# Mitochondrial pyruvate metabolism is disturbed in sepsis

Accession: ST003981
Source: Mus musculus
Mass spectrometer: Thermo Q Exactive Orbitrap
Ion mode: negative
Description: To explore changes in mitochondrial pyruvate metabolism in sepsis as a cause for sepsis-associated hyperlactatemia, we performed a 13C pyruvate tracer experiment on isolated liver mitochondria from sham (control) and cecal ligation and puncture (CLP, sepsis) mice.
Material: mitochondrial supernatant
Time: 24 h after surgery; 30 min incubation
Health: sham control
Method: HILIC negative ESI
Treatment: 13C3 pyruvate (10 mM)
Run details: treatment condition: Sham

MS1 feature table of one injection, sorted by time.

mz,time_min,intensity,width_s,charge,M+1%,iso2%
583.352,31.38,5.1e5,178,-,-,-
432.384,31.38,4.0e5,27,-,-,-
171.122,31.38,3.7e5,15,-,-,-
422.374,31.38,3.1e5,19,-,-,-
556.433,31.39,1.3e6,16,1,31,-
532.388,31.42,3.2e5,18,-,-,-
87.009,31.43,2.2e6,5,-,-,-
462.333,31.43,9.0e5,13,1,27,-
130.944,31.45,9.6e6,2,-,-,-
402.311,31.45,7.6e5,13,-,-,-
369.274,31.47,7.7e5,16,-,-,-
469.437,31.48,7.3e5,13,1,32,-
130.944,31.50,9.3e6,3,-,-,-
386.289,31.50,1.9e6,17,1,23,-
433.319,31.50,3.6e5,35,-,-,-
408.310,31.50,3.5e5,16,-,-,-
326.268,31.53,3.1e6,18,1,21,-
430.364,31.53,6.4e5,15,-,-,-
540.401,31.55,3.0e5,37,-,-,-
469.364,31.56,2.7e6,17,1,30,-
414.313,31.56,5.2e5,16,-,-,-
283.238,31.57,1.0e6,16,1,21,-
525.427,31.57,3.4e5,24,-,-,-
391.287,31.58,1.1e7,69,-,-,-
267.232,31.58,3.7e5,18,-,-,-
578.490,31.59,5.8e5,46,-,-,-
130.944,31.60,9.6e6,6,-,-,-
378.336,31.60,6.5e6,16,1,26,4
425.345,31.60,5.0e5,16,-,-,-
457.363,31.61,3.4e6,53,1,27,-
465.405,31.61,3.6e5,24,-,-,-
440.364,31.63,1.2e6,16,-,-,-
819.581,31.64,4.1e5,233,-,-,-
367.295,31.64,3.2e5,20,-,-,-
388.305,31.65,3.9e5,18,-,-,-
354.310,31.66,4.2e5,15,-,-,-
459.379,31.67,1.4e6,22,-,-,-
414.332,31.67,7.7e5,12,-,-,-
500.406,31.67,4.0e5,49,-,-,-
427.317,31.67,3.1e5,19,-,-,-
